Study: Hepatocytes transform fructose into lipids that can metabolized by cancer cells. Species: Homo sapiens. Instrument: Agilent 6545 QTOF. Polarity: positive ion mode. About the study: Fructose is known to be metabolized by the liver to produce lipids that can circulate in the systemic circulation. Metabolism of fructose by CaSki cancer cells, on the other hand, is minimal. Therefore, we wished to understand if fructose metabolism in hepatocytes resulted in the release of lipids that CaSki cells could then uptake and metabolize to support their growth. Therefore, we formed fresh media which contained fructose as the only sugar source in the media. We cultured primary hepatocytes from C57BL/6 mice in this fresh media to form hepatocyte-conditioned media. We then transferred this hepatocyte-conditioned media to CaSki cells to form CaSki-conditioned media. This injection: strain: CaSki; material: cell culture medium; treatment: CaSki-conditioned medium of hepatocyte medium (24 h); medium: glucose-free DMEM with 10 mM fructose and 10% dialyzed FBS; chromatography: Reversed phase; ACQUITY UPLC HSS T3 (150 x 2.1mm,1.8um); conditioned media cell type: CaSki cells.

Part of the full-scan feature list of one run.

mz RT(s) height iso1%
304.3 870 2.8e2 -
704.5 872 3.6e2 -
434.8 872 3.1e2 -
751.6 873 3.7e2 -
682.8 873 3.9e2 -
952.6 874 2.3e2 -
660.5 875 4.5e2 -
936.6 876 2.8e2 -
634.5 877 3.1e2 -
980.6 877 2.5e2 -
803.2 878 3.7e2 -
776.3 879 3.8e2 -
554.4 879 3.3e2 -
824.6 880 4.5e2 -
484.4 880 3.8e2 -
456.8 880 3.7e2 -
434.8 882 3.0e2 -
744.5 882 3.0e2 -
236.9 882 2.7e2 -
606.5 883 5.6e2 54
541.4 883 4.9e2 -
682.8 883 3.5e2 -
519.4 884 5.1e2 -
227.0 884 3.7e2 -
378.3 885 3.8e2 -
936.6 886 2.9e2 -
672.4 886 2.7e2 -
621.6 887 4.3e2 -
236.9 887 3.3e2 -
551.3 888 4.6e2 -
727.7 888 4.5e2 -
660.7 888 4.3e2 -
434.9 888 3.2e2 -
286.9 889 5.6e2 -
363.3 889 4.0e2 -
440.4 889 2.9e2 -
780.6 892 5.3e2 -
484.4 892 3.9e2 -
322.9 892 2.5e2 -
214.9 892 3.4e2 -
449.4 895 3.6e2 -
328.3 895 2.6e2 -
224.9 896 4.5e2 -
616.8 896 3.4e2 -
660.5 896 2.7e2 -
697.5 897 5.8e2 -
711.5 897 4.2e2 -
675.4 898 4.3e2 -
444.4 898 3.0e2 -
653.4 898 4.3e2 -
691.4 899 6.1e2 -
754.6 899 4.9e2 -
304.3 899 4.3e2 -
227.0 899 4.9e2 -
449.4 901 3.8e2 -
748.5 901 2.8e2 -
704.5 904 3.4e2 -
440.4 906 2.8e2 -
572.4 908 4.5e2 -
682.8 908 2.5e2 -
716.4 910 3.8e2 -
388.4 910 3.0e2 -
736.6 911 4.1e2 -
638.8 911 3.2e2 -
704.5 913 3.4e2 -
449.4 913 2.8e2 -
224.9 915 4.7e2 -
618.5 917 3.7e2 -
288.9 917 2.4e2 -
748.5 918 2.9e2 -
236.9 919 3.2e2 -
284.3 919 4.6e2 -
449.4 919 3.2e2 -
638.8 920 3.2e2 -
936.6 920 2.9e2 -
660.5 920 3.7e2 -
892.5 921 4.1e2 -
304.3 922 3.3e2 -
569.4 922 3.2e2 -
447.3 925 3.2e2 -
484.4 926 4.1e2 -
236.9 927 3.1e2 -
422.4 927 5.1e2 -
660.8 927 2.9e2 -
440.4 928 3.3e2 -
163.0 929 2.9e2 -
304.3 931 3.0e2 -
486.4 931 4.7e2 -
542.4 931 4.5e2 -
288.9 931 2.5e2 -
464.4 932 4.6e2 -
660.5 934 4.2e2 -
224.9 935 4.0e2 -
304.3 938 4.2e2 -
704.5 938 3.1e2 -
164.9 941 2.7e2 -
896.7 941 2.6e2 -
227.0 942 4.9e2 -
716.4 945 3.3e2 -
672.4 946 2.9e2 -
304.3 947 3.1e2 -
318.3 948 6.2e2 -
224.9 952 3.5e2 -
704.5 952 3.3e2 -
164.9 952 3.1e2 -
322.9 955 2.8e2 -
288.9 957 3.5e2 -
852.7 958 5.8e2 -
396.9 958 4.0e2 -
786.6 958 3.0e2 -
284.3 959 3.5e2 -
224.9 961 3.7e2 -
672.4 962 3.4e2 -
936.6 964 3.0e2 -
748.5 965 3.0e2 -
440.4 966 3.5e2 -
396.9 968 4.0e2 -
304.3 969 3.2e2 -
284.3 970 3.5e2 -
808.7 975 5.4e2 -
332.3 977 5.0e2 -
522.6 977 4.0e2 -
704.5 980 3.4e2 -
892.5 980 3.5e2 -
716.4 986 4.2e2 -
224.9 987 3.3e2 -
284.3 988 3.5e2 -
332.3 989 5.5e2 -
673.5 989 5.2e2 -
672.4 990 2.6e2 -
748.5 991 2.8e2 -
764.6 992 5.2e2 -
304.3 995 3.3e2 -
322.9 995 3.1e2 -
619.4 995 3.2e2 -
677.6 997 5.4e2 60
484.4 997 4.1e2 -
390.4 997 6.0e2 -
288.9 997 3.4e2 -
406.3 997 3.1e2 -
515.4 998 3.9e2 -
418.9 998 3.3e2 -
164.9 999 3.7e2 -
284.3 1000 3.7e2 -
501.4 1000 3.6e2 -
760.5 1001 5.0e2 -
668.6 1002 3.1e2 -
304.3 1003 4.6e2 -
540.4 1003 3.6e2 -
748.5 1003 3.1e2 -
358.3 1005 6.1e2 -
440.4 1007 3.4e2 -
892.5 1007 3.6e2 -
864.5 1009 2.7e2 -
288.9 1011 3.6e2 -
748.5 1011 2.8e2 -
952.6 1015 2.9e2 -
672.4 1016 3.3e2 -
848.5 1019 4.8e2 -
908.6 1020 2.6e2 -
484.4 1020 4.2e2 -
748.5 1021 2.7e2 -
224.9 1022 2.9e2 -
286.9 1023 4.3e2 -
288.9 1023 3.2e2 -
226.2 1023 3.2e2 -
686.6 1023 5.8e2 -
746.6 1023 3.6e2 -
936.6 1023 3.3e2 -
597.5 1024 6.3e2 44
926.3 1024 5.3e2 -
751.5 1024 5.2e2 -
651.6 1024 4.4e2 -
371.3 1024 5.8e2 -
285.3 1024 4.9e2 -
648.6 1024 3.7e2 -
383.3 1024 3.0e2 -
156.1 1025 4.8e2 -
427.4 1025 4.1e2 -
184.2 1025 3.8e2 -
537.5 1025 3.7e2 -
566.6 1025 6.4e2 -
391.3 1025 5.7e2 -
781.6 1025 5.5e2 -
778.6 1025 4.2e2 -
772.6 1026 6.3e2 -
198.2 1026 5.4e2 -
590.6 1026 4.6e2 -
170.2 1026 5.4e2 -
247.2 1028 3.7e2 -
700.4 1028 3.1e2 -
773.6 1029 2.9e2 -
164.9 1030 2.9e2 -
892.5 1030 4.0e2 -
864.5 1030 3.0e2 -
528.4 1031 5.3e2 -
440.9 1031 3.5e2 -
487.4 1031 2.7e2 -
980.6 1033 3.2e2 -
634.5 1033 2.8e2 -
501.4 1033 3.0e2 -
708.5 1035 5.4e2 -
709.5 1035 4.2e2 -
515.4 1035 4.2e2 -
634.5 1035 4.1e2 -
569.4 1036 3.0e2 -
694.5 1036 6.0e2 56
651.6 1037 4.9e2 -
660.5 1037 4.6e2 -
665.6 1038 4.9e2 -
553.4 1038 3.9e2 -
672.4 1038 3.2e2 -
664.6 1038 3.0e2 -
218.1 1039 5.7e2 -
650.6 1039 5.4e2 -
631.5 1040 6.3e2 -
760.6 1041 5.5e2 -
673.5 1043 5.5e2 -
687.6 1043 5.1e2 -
704.5 1045 4.4e2 -
462.8 1046 3.1e2 -
440.4 1049 3.4e2 -
202.9 1051 4.2e2 -
492.4 1055 5.7e2 -
284.3 1055 3.7e2 -
520.4 1056 4.5e2 -
286.9 1057 3.7e2 -
304.3 1064 3.7e2 -
202.9 1064 3.5e2 -
892.5 1065 3.2e2 -
216.9 1067 3.9e2 -
936.6 1071 2.7e2 -
908.6 1071 2.6e2 -
748.5 1073 5.3e2 -
284.3 1075 3.6e2 -
749.5 1075 2.9e2 -
484.4 1075 5.3e2 -
286.9 1075 3.7e2 -
704.5 1076 3.8e2 -
786.6 1080 2.6e2 -
892.5 1081 4.2e2 -
284.3 1082 3.4e2 -
601.4 1083 3.4e2 -
664.6 1083 3.7e2 -
748.5 1084 3.2e2 -
216.9 1084 3.1e2 -
500.4 1085 3.7e2 -
530.5 1086 4.7e2 -
761.6 1087 5.3e2 -
440.4 1087 2.5e2 -
804.5 1087 5.2e2 -
704.5 1089 3.8e2 -
304.3 1089 3.5e2 -
440.4 1093 3.9e2 -
450.4 1093 3.8e2 -
216.9 1097 3.2e2 -
284.3 1097 3.1e2 -
199.0 1099 3.0e2 -
716.4 1100 4.0e2 -
413.4 1101 3.8e2 -
792.6 1102 2.7e2 -
672.4 1102 2.9e2 -
164.9 1107 3.3e2 -
284.3 1108 3.0e2 -
304.3 1109 3.3e2 -
700.4 1109 2.5e2 -
778.7 1111 4.0e2 -
216.9 1111 4.3e2 -
288.9 1112 5.0e2 -
792.6 1112 2.4e2 -
164.9 1115 3.0e2 -
788.6 1115 3.3e2 -
440.4 1116 2.9e2 -
788.6 1116 3.1e2 -
672.4 1117 2.9e2 -
704.5 1117 4.3e2 -
284.3 1118 3.3e2 -
374.4 1119 5.4e2 -
908.6 1120 2.6e2 -
936.6 1121 2.9e2 -
216.9 1126 3.4e2 -
792.6 1128 2.8e2 -
770.4 1129 4.7e2 -
1325.9 1130 4.6e2 87
821.4 1130 3.3e2 -
607.4 1131 5.9e2 -
520.5 1131 3.5e2 -
944.7 1131 3.6e2 -
743.4 1133 3.8e2 -
532.5 1134 3.2e2 -
610.2 1137 3.3e2 -
484.4 1140 3.5e2 -
304.3 1141 3.9e2 -
440.4 1141 3.6e2 -
164.9 1142 3.4e2 -
748.5 1145 3.5e2 -
674.6 1147 3.5e2 -
700.4 1147 2.7e2 -
714.6 1148 5.5e2 -
216.9 1148 4.7e2 -
715.6 1148 4.5e2 -
792.6 1150 2.8e2 -
707.5 1150 2.5e2 -
159.0 1151 3.8e2 -
892.5 1151 3.7e2 -
766.6 1152 4.6e2 -
704.5 1154 3.7e2 -
304.3 1156 3.0e2 -
672.4 1156 3.0e2 -
779.8 1157 4.4e2 -
564.4 1157 4.9e2 -
792.6 1158 2.6e2 -
741.6 1159 4.1e2 -
216.9 1159 4.6e2 -
264.9 1161 5.2e2 -
413.3 1161 2.5e2 -
388.4 1162 3.2e2 -
567.6 1168 2.9e2 -
548.5 1169 4.1e2 -
284.3 1171 3.2e2 -
603.5 1171 5.7e2 -
569.4 1171 4.5e2 -
766.6 1172 3.5e2 -
686.4 1173 3.1e2 -
660.5 1174 5.0e2 -
792.6 1175 2.9e2 -
936.6 1176 3.2e2 -
159.0 1178 4.5e2 -
304.3 1179 3.8e2 -
484.4 1180 4.8e2 -
177.0 1184 3.1e2 -
565.6 1185 3.6e2 -
304.3 1188 2.9e2 -
617.5 1191 3.3e2 -
596.5 1192 4.7e2 -
529.5 1192 3.1e2 -
216.9 1192 4.3e2 -
620.6 1193 3.6e2 -
159.0 1194 4.5e2 -
686.2 1194 4.5e2 -
284.3 1196 3.3e2 -
664.5 1198 3.8e2 -
440.4 1199 4.0e2 -
590.4 1199 2.9e2 -
604.6 1199 3.0e2 -
150.1 1200 5.6e2 -
576.5 1200 4.7e2 -
1083.9 1200 3.0e2 -
652.7 1201 3.4e2 -
672.4 1202 3.1e2 -
573.4 1202 2.6e2 -
820.5 1202 2.6e2 -
563.4 1207 3.9e2 -
936.6 1207 2.9e2 -
744.5 1208 3.1e2 -
284.3 1209 3.7e2 -
685.4 1210 3.7e2 -
892.5 1214 4.7e2 -
752.6 1215 3.9e2 -
264.9 1216 3.3e2 -
288.9 1217 5.1e2 -
748.5 1218 3.8e2 -
936.6 1219 3.2e2 -
722.5 1221 2.9e2 -
304.3 1222 3.1e2 -
159.0 1222 3.4e2 -
744.5 1222 3.0e2 -
594.6 1228 4.4e2 -
748.5 1229 3.5e2 -
722.5 1230 2.6e2 -
936.6 1231 3.4e2 -
304.3 1231 3.2e2 -
624.5 1232 2.5e2 -
672.5 1234 3.4e2 -
687.5 1236 3.5e2 -
666.6 1237 3.4e2 -
159.0 1238 3.8e2 -
635.5 1238 3.0e2 -
748.5 1239 3.1e2 -
614.6 1239 3.3e2 -
615.6 1240 2.7e2 -
824.6 1241 3.1e2 -
802.6 1242 5.8e2 65
792.6 1244 5.9e2 -
216.9 1244 4.2e2 -
304.3 1246 3.9e2 -
748.5 1247 3.7e2 -
220.9 1250 4.9e2 -
670.6 1250 4.4e2 -
304.3 1252 3.4e2 -
284.3 1253 3.6e2 -
644.6 1253 3.5e2 -
748.5 1254 3.9e2 -
672.4 1254 2.7e2 -
936.6 1255 3.1e2 -
703.6 1257 3.9e2 -
581.4 1257 3.0e2 -
624.6 1258 4.4e2 60
597.5 1259 4.9e2 -
576.5 1260 5.4e2 -
